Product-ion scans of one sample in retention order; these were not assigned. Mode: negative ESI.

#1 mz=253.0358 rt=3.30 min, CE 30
mz=174.9379 int=100 / mz=61.9888 int=54 / mz=130.9503 int=31

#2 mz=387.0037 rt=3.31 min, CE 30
mz=201.0064 int=100 / mz=304.9612 int=99 / mz=202.9909 int=80 / mz=59.0134 int=49

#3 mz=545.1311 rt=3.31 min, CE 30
mz=295.0322 int=100 / mz=148.0066 int=27

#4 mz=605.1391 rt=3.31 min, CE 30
mz=605.1083 int=100 / mz=605.1487 int=100

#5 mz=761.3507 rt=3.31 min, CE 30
mz=761.3615 int=100 / mz=725.3749 int=14 / mz=397.1318 int=10 / mz=415.1453 int=5

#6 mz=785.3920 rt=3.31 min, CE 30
mz=397.1301 int=100 / mz=415.1438 int=42 / mz=327.2292 int=29 / mz=725.3756 int=23 / mz=235.0836 int=3
mz=283.2440 int=3 / mz=89.0238 int=2

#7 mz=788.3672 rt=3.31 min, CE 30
mz=61.9885 int=100 / mz=399.1378 int=20 / mz=397.1290 int=17 / mz=398.1378 int=9

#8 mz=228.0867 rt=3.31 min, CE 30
mz=73.0294 int=100 / mz=59.0206 int=90

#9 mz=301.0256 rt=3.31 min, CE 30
mz=159.0141 int=100 / mz=201.0217 int=43 / mz=241.0085 int=39 / mz=248.9693 int=25 / mz=59.0129 int=17
mz=219.0067 int=14

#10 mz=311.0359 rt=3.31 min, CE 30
mz=311.0361 int=100 / mz=154.0150 int=20 / mz=136.9891 int=7 / mz=92.9804 int=7 / mz=61.9894 int=6
mz=208.0159 int=5 / mz=80.9663 int=5 / mz=277.0381 int=5 / mz=82.9588 int=3 / mz=173.0338 int=3

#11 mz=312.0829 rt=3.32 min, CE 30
mz=59.0179 int=100 / mz=166.0574 int=84 / mz=155.0224 int=73 / mz=111.0191 int=69 / mz=41.9995 int=67
mz=268.0931 int=43 / mz=82.9663 int=36 / mz=154.0171 int=32 / mz=142.0433 int=16

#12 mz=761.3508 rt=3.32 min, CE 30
mz=761.3414 int=100 / mz=397.1223 int=11

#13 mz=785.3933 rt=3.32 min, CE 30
mz=397.1314 int=100 / mz=327.2311 int=42 / mz=415.1430 int=36 / mz=725.3755 int=18 / mz=283.2386 int=3
mz=305.0900 int=2

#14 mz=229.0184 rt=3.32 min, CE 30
mz=44.9988 int=100 / mz=156.0517 int=93 / mz=61.9858 int=47 / mz=59.0135 int=23 / mz=141.0398 int=18

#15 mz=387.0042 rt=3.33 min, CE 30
mz=59.0135 int=100 / mz=202.9854 int=65 / mz=327.1434 int=46 / mz=201.0105 int=43 / mz=284.9472 int=26
mz=185.0278 int=21 / mz=146.0711 int=12 / mz=141.0382 int=6

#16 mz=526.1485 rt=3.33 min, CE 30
mz=466.3141 int=100 / mz=151.0046 int=34 / mz=149.9999 int=27 / mz=149.0090 int=17 / mz=148.0058 int=17
mz=150.0072 int=15 / mz=323.1808 int=12 / mz=70.0292 int=9 / mz=399.9961 int=7

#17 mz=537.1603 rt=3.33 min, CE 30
mz=162.0208 int=100 / mz=287.0732 int=8 / mz=128.0344 int=5 / mz=416.9407 int=5 / mz=416.9713 int=3
mz=259.0747 int=3 / mz=159.0558 int=2

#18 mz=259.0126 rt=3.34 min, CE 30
mz=96.9552 int=100 / mz=199.1642 int=96 / mz=158.9553 int=64 / mz=45.0024 int=57

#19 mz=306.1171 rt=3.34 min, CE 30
mz=138.0525 int=100 / mz=61.9895 int=80 / mz=278.0359 int=71 / mz=199.0494 int=60 / mz=231.0812 int=49
mz=215.9603 int=47 / mz=155.0716 int=40 / mz=139.0231 int=25 / mz=59.0119 int=25

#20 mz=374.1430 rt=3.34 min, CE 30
mz=205.0614 int=100 / mz=320.0799 int=41 / mz=159.0159 int=37 / mz=143.0187 int=33 / mz=274.0863 int=23
mz=159.0575 int=22 / mz=222.0533 int=16 / mz=162.0536 int=9

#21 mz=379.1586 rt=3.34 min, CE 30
mz=258.9596 int=100 / mz=220.9856 int=35 / mz=117.0444 int=19 / mz=59.0135 int=9

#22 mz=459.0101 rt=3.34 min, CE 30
mz=317.0046 int=100 / mz=301.0331 int=65 / mz=159.0115 int=59 / mz=301.0186 int=16 / mz=298.9829 int=16

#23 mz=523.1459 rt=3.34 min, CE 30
mz=148.0062 int=100 / mz=70.0297 int=9 / mz=120.0119 int=4 / mz=159.0575 int=2

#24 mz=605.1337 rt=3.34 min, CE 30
mz=605.1343 int=100 / mz=545.1040 int=9 / mz=240.0171 int=8 / mz=148.0075 int=8 / mz=355.0438 int=8
mz=295.0192 int=7 / mz=251.0304 int=4

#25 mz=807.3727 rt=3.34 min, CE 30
mz=747.3319 int=100 / mz=747.3600 int=52 / mz=437.1273 int=13 / mz=605.1328 int=8

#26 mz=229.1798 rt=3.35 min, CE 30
mz=229.1767 int=100 / mz=44.9987 int=96 / mz=59.0158 int=68 / mz=57.0356 int=50 / mz=119.0854 int=48
mz=87.0081 int=41

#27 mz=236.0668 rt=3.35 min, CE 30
mz=61.9884 int=100 / mz=181.0534 int=33 / mz=42.0000 int=8

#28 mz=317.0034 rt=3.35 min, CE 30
mz=159.0116 int=100 / mz=217.0035 int=49 / mz=59.0131 int=40 / mz=141.0011 int=30 / mz=116.9320 int=20
mz=256.9899 int=20 / mz=115.0250 int=4

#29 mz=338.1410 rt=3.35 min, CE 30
mz=61.9871 int=100 / mz=248.9797 int=89 / mz=248.9709 int=12

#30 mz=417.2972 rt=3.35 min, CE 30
mz=102.0564 int=100 / mz=59.0137 int=76 / mz=356.9890 int=50

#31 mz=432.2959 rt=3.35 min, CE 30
mz=229.1796 int=100 / mz=59.0134 int=7 / mz=229.2213 int=2

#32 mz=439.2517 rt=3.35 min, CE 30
mz=395.2479 int=100 / mz=114.0518 int=90 / mz=115.0920 int=36

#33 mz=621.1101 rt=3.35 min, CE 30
mz=621.1113 int=100 / mz=390.0065 int=7 / mz=245.9760 int=4 / mz=328.2297 int=2

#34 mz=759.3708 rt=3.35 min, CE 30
mz=397.1286 int=100 / mz=301.2258 int=69 / mz=397.1438 int=34 / mz=415.1338 int=27 / mz=415.1478 int=22
mz=759.3598 int=15 / mz=287.0822 int=9 / mz=235.0904 int=8

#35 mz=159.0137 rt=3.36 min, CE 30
mz=59.0153 int=100 / mz=97.0249 int=32 / mz=116.9337 int=11 / mz=99.9262 int=10 / mz=123.9070 int=9
mz=84.9361 int=9 / mz=41.9986 int=6 / mz=116.9273 int=4

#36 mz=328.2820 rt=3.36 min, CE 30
mz=211.0212 int=100 / mz=44.9987 int=46

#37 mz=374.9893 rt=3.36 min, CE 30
mz=217.0016 int=100 / mz=173.0110 int=20 / mz=59.0145 int=8 / mz=216.0266 int=4 / mz=187.0281 int=4
mz=156.9867 int=4 / mz=61.9876 int=2

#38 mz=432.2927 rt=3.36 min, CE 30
mz=229.1789 int=100 / mz=59.0145 int=4

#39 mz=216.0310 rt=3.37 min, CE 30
mz=153.0253 int=100 / mz=59.0109 int=37

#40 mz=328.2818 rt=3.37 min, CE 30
mz=59.0115 int=100

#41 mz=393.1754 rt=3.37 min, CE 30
mz=117.0450 int=100

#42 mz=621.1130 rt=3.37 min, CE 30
mz=621.1205 int=100 / mz=310.9990 int=45 / mz=371.0178 int=18

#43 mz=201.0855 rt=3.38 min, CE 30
mz=59.0139 int=100

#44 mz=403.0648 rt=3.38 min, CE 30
mz=226.0012 int=100 / mz=269.0059 int=59 / mz=208.9885 int=17 / mz=251.0020 int=17 / mz=153.0296 int=13
mz=59.0129 int=6 / mz=59.0185 int=6

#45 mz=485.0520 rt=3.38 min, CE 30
mz=201.0226 int=100 / mz=350.9926 int=36 / mz=61.9889 int=20 / mz=245.0713 int=10

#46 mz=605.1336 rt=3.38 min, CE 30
mz=605.1258 int=100 / mz=295.0294 int=14 / mz=355.0431 int=10 / mz=295.0137 int=9

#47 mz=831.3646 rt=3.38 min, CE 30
mz=155.0007 int=100

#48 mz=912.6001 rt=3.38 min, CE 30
mz=912.6047 int=100 / mz=750.5500 int=2 / mz=179.0547 int=1

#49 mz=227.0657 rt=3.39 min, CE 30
mz=61.9909 int=100

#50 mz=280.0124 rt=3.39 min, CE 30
mz=78.0335 int=100 / mz=61.9884 int=67 / mz=122.0263 int=44 / mz=181.0223 int=25

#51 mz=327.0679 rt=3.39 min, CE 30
mz=210.0282 int=100 / mz=197.0402 int=97 / mz=44.9971 int=46

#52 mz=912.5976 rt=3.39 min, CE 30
mz=912.6044 int=100 / mz=179.0528 int=2

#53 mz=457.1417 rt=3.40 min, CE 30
mz=217.0023 int=100 / mz=156.0678 int=66 / mz=124.0412 int=32 / mz=173.0132 int=17 / mz=245.0789 int=14
mz=59.0115 int=13

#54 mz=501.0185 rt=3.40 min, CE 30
mz=217.0032 int=100 / mz=359.0145 int=35 / mz=441.0387 int=35 / mz=201.0219 int=29 / mz=346.0901 int=23
mz=474.2582 int=9 / mz=456.9178 int=9 / mz=61.9870 int=5

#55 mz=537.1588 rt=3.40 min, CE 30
mz=162.0197 int=100 / mz=162.0302 int=97 / mz=287.0688 int=40 / mz=128.0358 int=12

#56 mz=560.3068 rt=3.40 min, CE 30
mz=560.3094 int=100 / mz=530.2968 int=49

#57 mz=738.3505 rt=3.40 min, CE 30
mz=397.1294 int=100 / mz=61.9895 int=84 / mz=678.3704 int=46 / mz=398.1357 int=45 / mz=415.1335 int=20
mz=678.3952 int=16 / mz=416.1502 int=13 / mz=415.1660 int=13 / mz=397.1516 int=12 / mz=279.2321 int=10

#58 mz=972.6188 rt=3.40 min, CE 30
mz=912.6045 int=100 / mz=912.5397 int=3

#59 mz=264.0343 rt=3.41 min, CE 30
mz=78.0332 int=100 / mz=122.0224 int=69

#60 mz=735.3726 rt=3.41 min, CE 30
mz=397.1329 int=100 / mz=675.3513 int=26 / mz=415.1414 int=22 / mz=277.2132 int=14 / mz=398.1349 int=9
mz=399.1444 int=4 / mz=276.2060 int=3 / mz=275.2032 int=3 / mz=416.1451 int=2 / mz=417.1502 int=2

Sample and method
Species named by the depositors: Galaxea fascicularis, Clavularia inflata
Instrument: ABI Sciex 6600 TripleTOF
Preparation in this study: Frozen holobiont ground, extracted with methanol/acetonitrile/water (2:2:1), dried, reconstituted in acetonitrile/water; HILIC (BEH Amide) LC-MS/MS on TripleTOF 6600, IDA, positive and negative modes.
Method: HILIC, negative mode
Time: 72 h
Treatment: control (27 °C)
Material: whole coral holobiont
Data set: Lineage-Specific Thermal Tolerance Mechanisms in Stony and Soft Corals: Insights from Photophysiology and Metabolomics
